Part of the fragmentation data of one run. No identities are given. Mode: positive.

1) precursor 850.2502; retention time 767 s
223.0651 36
225.0428 37
267.0002 33
281.0486 17
285.0093 28
299.0607 36
300.0609 19
355.0700 74
356.0709 40
357.0713 25
359.0304 22
360.0293 18
371.1001 96
372.1021 64
429.0905 30
445.1203 58
808.0031 100
809.0052 25

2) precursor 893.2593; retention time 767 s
167.0576 16
223.0608 19
225.0448 19
226.0412 20
239.0929 20
281.0551 17
285.0120 37
299.0615 63
300.0578 15
341.0185 24
355.0701 100
356.0686 38
357.0635 16
359.0242 37
361.0241 17
371.0973 58
372.1000 17
373.0806 15

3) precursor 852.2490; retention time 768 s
223.0619 14
224.0662 13
225.0446 20
266.9973 13
281.0538 16
285.0079 17
299.0634 21
355.0704 51
356.0688 21
357.0670 14
371.1012 49
372.1034 26
373.0940 13
429.0878 15
445.1215 15
446.1260 13
808.0015 100
809.0007 15

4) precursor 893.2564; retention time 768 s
149.0461 37
150.0479 29
184.0750 40
207.0340 40
211.0929 26
223.0645 33
239.0950 39
266.9990 42
281.0489 31
299.0642 62
324.9917 41
341.0163 33
355.0711 100
371.1056 25
372.1049 32
429.0886 83
445.1229 46
593.2803 25

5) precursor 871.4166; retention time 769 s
123.0821 11
176.1414 10
179.0984 12
184.0742 17
223.0601 14
225.0425 16
268.9342 12
281.0509 12
286.0111 11
299.0665 20
306.1817 12
371.1056 11
372.1024 16
404.3133 10
473.3964 10
564.7622 12
749.6603 12
871.4158 100

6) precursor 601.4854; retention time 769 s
165.0879 12
177.1178 18
178.9716 15
179.0016 76
180.0101 16
180.9807 36
194.9947 32
196.9722 16
198.9917 23
210.9884 55
214.9879 12
215.9817 11
229.0011 46
231.0076 14
267.0906 15
277.2061 18
311.1447 12
601.4848 100

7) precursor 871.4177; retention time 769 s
83.0505 9
162.9000 7
184.0730 11
211.0219 7
226.0476 8
229.0189 8
270.9949 10
283.2759 8
299.0576 11
306.2895 9
311.3015 7
321.1899 10
357.0512 8
376.0888 8
404.3391 7
611.3596 12
831.8257 8
871.4195 100

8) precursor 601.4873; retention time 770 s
109.0672 5
159.0054 6
164.9879 5
179.0009 23
180.9796 15
194.9981 15
196.9773 6
198.9903 16
210.9905 5
213.0060 15
214.9852 13
229.0001 13
268.0852 6
278.1931 6
281.1040 9
508.9935 5
599.5071 6
601.4851 100

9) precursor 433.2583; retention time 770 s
121.1050 11
123.0416 19
149.1318 10
157.0909 10
180.9826 19
184.0712 26
222.0064 13
231.0948 10
234.0379 10
331.1437 12
340.1896 14
377.2729 29
378.7750 11
381.9025 10
386.2754 10
397.8111 12
401.7885 10
433.2572 100

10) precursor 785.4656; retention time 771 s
86.0977 5
125.0016 6
184.0740 100
185.0766 5
782.1818 5
783.1810 3
785.4697 13

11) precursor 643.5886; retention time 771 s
137.0116 44
138.0085 17
151.1100 13
153.0022 15
156.0284 13
171.0155 17
186.1227 12
213.0031 13
242.1586 17
273.1839 14
295.1400 13
356.0646 12
360.7605 15
391.2996 15
407.2899 14
601.4436 14
601.4933 34
643.5861 100

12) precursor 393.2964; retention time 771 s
98.9623 21
125.0989 21
134.0970 54
137.0143 16
138.9830 19
139.0828 18
149.0244 18
184.0752 19
223.8831 19
241.0081 19
251.1684 21
260.9896 16
315.2263 15
322.2488 60
323.2669 30
389.7826 20
391.2499 30
393.2982 100

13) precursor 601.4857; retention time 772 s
82.0379 9
120.9541 11
162.0640 8
179.0007 36
180.9951 12
182.9984 8
194.9964 39
196.9713 11
196.9938 16
213.0075 14
219.1193 8
224.1141 8
229.0040 21
261.1194 8
281.1133 8
349.2025 8
436.0363 9
601.4855 100

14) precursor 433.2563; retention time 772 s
115.9659 10
142.0972 10
151.0730 10
153.0036 26
173.1164 13
180.9777 16
184.0743 12
185.1225 11
197.0727 10
203.0186 10
237.1175 11
245.1473 12
374.2197 10
386.7753 21
388.7753 19
389.7797 28
391.7921 11
433.2572 100

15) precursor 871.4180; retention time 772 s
153.0500 12
184.0810 12
189.0051 9
194.9453 11
227.0500 10
234.1910 9
242.0686 10
251.0868 22
284.0695 8
311.1451 11
351.1395 9
371.1120 12
411.0405 10
512.6555 9
611.3742 9
668.3711 12
703.5328 8
871.4117 100

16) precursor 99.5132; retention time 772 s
78.9968 4
79.9966 3
88.0052 55
89.0029 21
97.0109 100
98.0074 49

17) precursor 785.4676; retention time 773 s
124.9994 8
184.0740 100
185.0782 5
782.1798 5
783.1882 7
785.4655 17

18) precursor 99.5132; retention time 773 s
87.8814 4
88.0050 63
89.0025 28
91.9643 4
93.0042 7
97.0107 100
98.0075 32

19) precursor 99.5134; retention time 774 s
79.0005 35
83.9958 6
88.0053 88
88.0824 4
89.0038 24
93.0560 4
94.0017 5
97.0106 100
98.0080 40

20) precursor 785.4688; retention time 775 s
86.0979 5
124.9990 4
184.0742 100
782.1919 4
783.1850 6
785.4761 11

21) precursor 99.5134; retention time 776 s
78.9986 3
79.9964 4
83.9971 5
88.0046 40
89.0035 10
93.0011 4
97.0106 100
97.0611 3
98.0088 30

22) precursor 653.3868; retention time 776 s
153.0057 4
171.0123 8
190.9009 4
193.0844 4
207.0347 5
225.0508 4
243.0800 4
264.2728 20
265.2698 8
327.3466 5
340.2324 4
355.0718 4
417.2747 3
632.6324 12
633.6472 5
634.6411 5
650.4289 3
653.3853 100

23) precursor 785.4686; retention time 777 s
124.9998 6
184.0736 100
185.0753 4
782.1810 7
783.1758 8
785.4764 12

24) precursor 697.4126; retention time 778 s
147.0172 3
167.0325 3
167.0888 3
184.0686 3
190.8952 3
197.0427 3
197.0782 3
203.0689 3
251.1242 3
291.8989 3
359.1349 3
391.3362 3
426.8804 3
479.2228 4
532.6739 3
583.5854 3
694.5996 4
697.4157 100

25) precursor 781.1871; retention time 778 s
184.0749 12
266.9972 3
268.9867 3
285.0152 3
286.0093 3
299.0683 3
355.0676 4
356.0700 4
357.0674 4
371.1025 5
373.0970 4
429.0877 3
446.1153 3
447.1090 3
504.1066 3
693.9915 9
736.0524 3
781.1880 100

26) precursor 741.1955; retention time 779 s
147.0645 13
149.0457 30
167.0558 32
221.0856 22
225.0433 29
239.0959 34
281.0509 21
282.0527 13
299.0618 100
300.0636 36
301.0577 13
344.9716 13
359.0323 32
429.0822 29
430.0900 16
503.1073 43
504.1119 16
505.1077 13

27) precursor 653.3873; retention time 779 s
123.0414 4
163.0745 5
190.9014 5
190.9984 4
208.0312 5
225.0884 5
228.1356 4
252.2681 4
257.1459 4
264.2689 25
265.1087 4
265.2739 7
297.0876 4
305.1329 4
513.2764 5
611.3173 4
632.6285 15
653.3896 100

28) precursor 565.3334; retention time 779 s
97.0309 3
111.1161 3
141.0520 3
152.0825 4
158.9888 3
167.1145 3
173.1003 3
199.0520 3
251.9691 3
255.0635 3
282.2803 4
310.3197 4
311.3086 3
312.3271 3
338.2414 4
345.1660 3
563.4418 3
565.3326 100

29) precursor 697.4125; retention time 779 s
98.9854 4
111.0995 5
123.0404 4
170.0355 4
179.1440 4
186.9688 4
190.8988 8
192.9013 4
207.0341 4
236.9846 4
287.1467 5
374.0519 4
375.1646 4
439.3228 4
635.4703 4
694.6306 8
695.6354 6
697.4135 100

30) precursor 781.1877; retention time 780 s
184.0753 4
223.0662 2
281.0537 5
299.0653 3
300.0629 2
355.0632 2
356.0718 3
357.0693 3
371.1030 7
372.1015 6
373.0999 5
374.1087 2
430.0894 3
431.0981 2
445.1201 2
693.9825 8
736.0352 3
781.1882 100

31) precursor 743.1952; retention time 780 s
149.0445 27
167.0586 13
239.0961 12
281.0497 29
299.0619 100
300.0621 38
301.0566 15
344.9778 9
355.0749 17
359.0260 21
415.0329 10
416.0453 10
429.0889 14
431.0881 9
503.1129 18
504.1125 11
505.1033 10
741.4408 61

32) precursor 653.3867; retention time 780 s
223.0623 4
225.0449 7
264.2679 20
265.2727 4
267.2820 3
268.0022 3
282.2796 4
299.0677 3
301.1275 3
323.2401 4
358.8089 3
419.1860 4
565.6655 3
628.6592 4
650.4288 4
651.4223 6
651.5070 3
653.3893 100

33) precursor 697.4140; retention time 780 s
80.9466 3
97.1015 3
155.0692 4
190.9039 5
223.0671 4
233.1268 3
271.1145 4
311.1536 3
349.2121 5
417.2657 3
439.3142 3
449.7951 3
491.2336 4
499.6886 4
562.6072 3
693.6140 3
695.6294 6
697.4126 100

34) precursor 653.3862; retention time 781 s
108.0877 3
184.0744 4
195.1644 4
217.1564 3
223.0646 11
228.0954 3
264.1008 4
264.2680 24
265.2641 4
281.0464 4
343.0659 3
364.2104 3
564.6624 3
614.9024 3
632.6356 4
633.6379 6
634.6402 4
653.3856 100

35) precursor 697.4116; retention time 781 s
164.0789 5
168.0756 6
169.0544 5
174.0373 6
183.0634 6
193.0777 6
211.0927 5
222.0827 5
309.1821 5
387.1973 5
387.7799 5
415.2214 5
482.6939 5
486.9156 5
581.1648 5
656.9818 5
677.5870 6
697.4142 100

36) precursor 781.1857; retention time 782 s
119.0892 8
158.9869 10
184.0716 58
201.9502 8
207.1027 9
223.0989 11
250.9729 8
287.1421 15
321.9134 9
356.0816 9
357.8767 10
512.2498 11
601.5146 9
639.5115 11
693.9987 36
707.4502 8
733.3588 9
781.1938 100

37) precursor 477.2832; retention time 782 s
80.9495 17
138.9072 9
156.9814 8
177.0904 8
177.9755 15
210.0486 11
218.9989 9
244.8465 11
254.0477 8
277.1801 12
283.0355 9
311.1413 9
393.9251 11
429.3582 9
435.2430 9
475.2431 8
475.3903 12
477.2832 100

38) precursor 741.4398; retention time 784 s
80.9490 7
100.0743 5
145.0132 5
170.0540 6
179.0033 6
257.1854 8
265.0227 6
299.0632 13
359.0314 11
360.0492 5
407.0812 7
432.7256 5
469.8811 5
601.5449 6
621.3900 6
678.1255 6
738.3617 6
741.4395 100

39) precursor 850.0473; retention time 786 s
103.0147 7
135.0020 6
152.9961 6
158.9748 6
167.9385 12
184.0787 12
227.9263 7
228.9365 7
286.9996 6
327.0043 7
365.2495 8
373.8724 7
543.9755 6
675.9462 10
808.0048 100
809.0021 22
810.0220 7
850.0353 10

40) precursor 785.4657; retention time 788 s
124.9993 8
126.0593 4
170.9852 4
184.0732 100
189.0480 4
301.2124 3
312.9472 3
320.9789 3
445.6864 3
465.2519 4
668.6306 3
785.4648 34

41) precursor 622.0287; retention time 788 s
146.9850 3
210.9175 3
227.9292 4
245.9374 5
246.9209 6
265.9468 4
289.9409 3
290.9276 5
291.9435 3
331.9524 7
333.1906 4
351.9557 4
393.9714 4
477.9896 7
540.0076 12
541.0161 4
559.0363 5
622.0280 100

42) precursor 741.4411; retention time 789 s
121.0250 14
121.1001 8
126.0564 17
149.0412 10
184.8905 15
204.0872 10
236.9076 8
247.0350 10
290.0894 17
299.0577 14
326.9939 10
336.7786 8
432.0852 8
494.2577 8
507.2422 9
729.3873 9
739.5956 11
741.4404 100

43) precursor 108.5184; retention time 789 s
78.9985 8
80.9693 4
88.0053 20
89.0102 7
91.0047 11
97.0106 100
98.0130 51
101.9464 6
105.8797 4
106.0189 14

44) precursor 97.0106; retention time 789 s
79.0002 10
88.0040 22
92.1040 9
97.0105 100

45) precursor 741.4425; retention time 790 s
126.0543 13
131.0738 14
147.1228 12
149.0450 14
154.0535 16
183.0600 12
186.0743 29
194.9944 17
204.0918 26
207.0977 13
264.2691 39
265.2702 13
275.0469 15
290.0878 30
390.8573 14
499.8687 13
604.5256 12
741.4348 100

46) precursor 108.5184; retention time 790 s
75.9462 3
77.9961 4
78.9983 12
80.9288 4
80.9418 7
83.9974 4
86.0081 5
88.0051 26
89.0033 5
90.0343 6
96.0145 11
97.0094 49
98.0143 100
98.9602 7
100.0155 8
106.0173 23
107.0176 12

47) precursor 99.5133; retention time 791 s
79.0002 3
79.9974 7
83.9981 5
88.0052 55
89.0027 23
97.0105 100
98.0082 34

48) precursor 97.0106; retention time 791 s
78.9994 32
84.9471 8
88.0041 58
97.0111 100

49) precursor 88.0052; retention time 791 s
76.9340 86
79.0032 100
88.0040 26

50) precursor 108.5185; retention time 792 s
77.9997 9
79.0001 10
79.0523 10
83.0104 10
84.0033 8
88.0056 82
89.0089 7
89.9513 3
95.1029 7
97.0141 34
97.9493 6
98.0140 100
98.0876 10
100.0077 7
106.0157 76

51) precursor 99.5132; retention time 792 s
78.9998 7
88.0052 67
89.0032 18
97.0107 100
98.0085 44

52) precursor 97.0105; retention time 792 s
78.0254 12
78.9990 30
83.9998 34
84.9465 24
85.0035 12
88.0049 87
97.0118 100

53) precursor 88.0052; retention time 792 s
77.5003 90
85.0080 90
85.5097 18
86.0057 38
88.0063 100

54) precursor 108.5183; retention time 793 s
78.9998 9
80.9401 6
83.9958 5
88.0051 25
97.0102 30
98.0141 100
98.9543 3
100.0190 6
106.0158 29
107.0177 7

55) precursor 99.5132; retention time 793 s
78.9999 6
79.9968 4
83.9982 7
88.0051 58
89.0032 16
97.0106 100
98.0082 53

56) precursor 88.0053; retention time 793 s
75.9469 19
78.9975 20
84.9434 20
88.0068 100

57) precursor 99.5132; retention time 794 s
79.0003 15
83.9984 4
88.0053 37
89.0028 19
97.0106 100
98.0082 37

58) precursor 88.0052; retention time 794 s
77.9399 61
78.9912 70
86.0059 100
88.0042 75

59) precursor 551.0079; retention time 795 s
111.9768 20
115.9654 100
166.9461 27
227.9305 19
247.9321 20
321.9246 20
409.7205 16
418.0867 23
457.7484 23
482.9902 22
527.9966 72
528.4896 44
528.9824 31
531.8530 18
536.9908 38
537.4932 46
537.9906 20
538.9926 28

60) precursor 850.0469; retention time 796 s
162.0777 6
184.0751 8
215.9840 6
226.0378 8
299.9269 8
300.0830 5
366.1609 6
584.9800 6
604.2521 5
635.9636 5
642.1292 6
655.9701 9
675.9874 6
770.4140 5
808.0008 100
808.9971 35
809.0498 10
850.0433 17

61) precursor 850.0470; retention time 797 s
144.0676 8
184.0755 8
200.9571 7
271.2482 7
299.9261 6
306.9846 8
319.9362 8
322.0248 6
407.0504 6
452.9502 8
611.6688 7
675.9722 9
676.9813 12
735.6360 6
806.7786 7
808.0013 100
809.0072 21
850.0583 8

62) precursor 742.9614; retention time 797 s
121.0347 18
126.0553 37
138.0527 51
161.9597 20
168.0638 24
184.0804 20
204.0882 100
252.2692 24
264.2692 75
265.2742 27
272.0781 26
282.2758 21
290.0848 29
571.6547 18
580.4025 18
631.6044 27
632.6376 32
741.4357 22

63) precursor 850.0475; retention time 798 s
159.0165 7
174.9894 6
245.9405 13
299.9275 16
405.6842 6
451.9633 10
513.7043 6
543.9537 8
563.9729 10
579.5634 6
631.7513 7
675.9786 10
723.6031 6
742.4458 6
745.5070 6
808.0012 100
808.9896 14
850.0463 10

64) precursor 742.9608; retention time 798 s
126.0528 16
128.1528 12
138.0551 16
186.0784 34
187.0804 15
197.0441 14
204.0892 86
205.0926 20
237.0269 10
264.2670 100
290.0840 44
291.0999 16
308.0983 18
325.0218 11
402.7677 11
437.7491 11
540.6957 11
741.4550 10

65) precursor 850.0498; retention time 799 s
184.0755 6
209.9174 5
210.9701 6
236.9581 8
264.2699 6
272.7608 5
434.9535 4
441.8699 5
530.5853 6
532.6954 8
543.9509 7
634.1711 5
675.9794 10
739.0945 5
808.0035 100
809.0090 14
810.0073 8
850.0510 22

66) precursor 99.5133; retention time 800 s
75.9387 4
77.9993 11
78.9999 29
79.0191 10
79.9995 4
82.9980 8
84.9481 4
84.9929 4
86.0205 4
87.0049 46
88.0055 74
88.0242 18
89.0045 6
96.0117 45
97.0102 100
97.0668 4
98.0080 23

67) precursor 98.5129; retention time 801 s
78.0004 17
81.9407 8
82.9976 29
86.0076 10
87.0059 99
88.0038 41
89.0042 25
95.9301 13
96.0113 72
97.0098 100

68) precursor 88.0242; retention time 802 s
77.0031 43
78.0003 61
85.0063 37
86.0080 100

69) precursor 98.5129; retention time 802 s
78.0006 10
82.9983 5
86.0051 8
87.0054 100
88.0064 23
96.0100 63
97.0103 43

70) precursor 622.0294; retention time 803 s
243.9439 2
245.9394 3
246.9205 3
247.9311 3
248.9167 2
254.9267 3
267.9439 3
287.9462 2
288.9323 3
311.9435 3
349.9644 3
393.9730 6
455.9907 4
477.9834 2
540.0104 11
541.0118 3
558.0096 4
622.0298 100

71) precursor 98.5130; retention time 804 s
78.0002 18
78.9992 4
79.0197 6
86.0062 6
87.0049 100
88.0060 28
90.9481 5
96.0100 71
97.0110 34

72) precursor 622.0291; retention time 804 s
212.9162 3
227.9271 3
228.9088 2
243.9406 3
245.9363 4
287.9474 3
289.9438 2
290.9315 3
309.9517 3
351.9604 2
393.9701 3
413.9790 3
455.9938 2
475.9931 3
477.9855 4
540.0083 12
558.0157 3
622.0273 100

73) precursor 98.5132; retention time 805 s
77.9999 21
79.0191 9
83.0004 5
86.0059 5
87.0048 100
88.0048 9
88.0232 37
95.0120 7
96.0108 78
97.0106 19

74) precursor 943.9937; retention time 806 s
188.9232 10
190.0455 9
206.9268 9
232.9281 12
309.9790 8
485.0825 9
607.5881 10
633.1367 7
732.3871 9
758.6504 9
788.0228 10
799.1867 7
814.2344 8
823.6144 12
862.9987 7
900.5425 8
940.8274 7
943.9872 100

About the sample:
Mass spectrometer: maXis 4G
Study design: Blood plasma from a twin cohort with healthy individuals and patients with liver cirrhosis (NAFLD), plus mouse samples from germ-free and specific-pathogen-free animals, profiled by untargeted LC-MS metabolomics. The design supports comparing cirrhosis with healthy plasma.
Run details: run type: blank
Dataset: Nobel twin study blood plasma
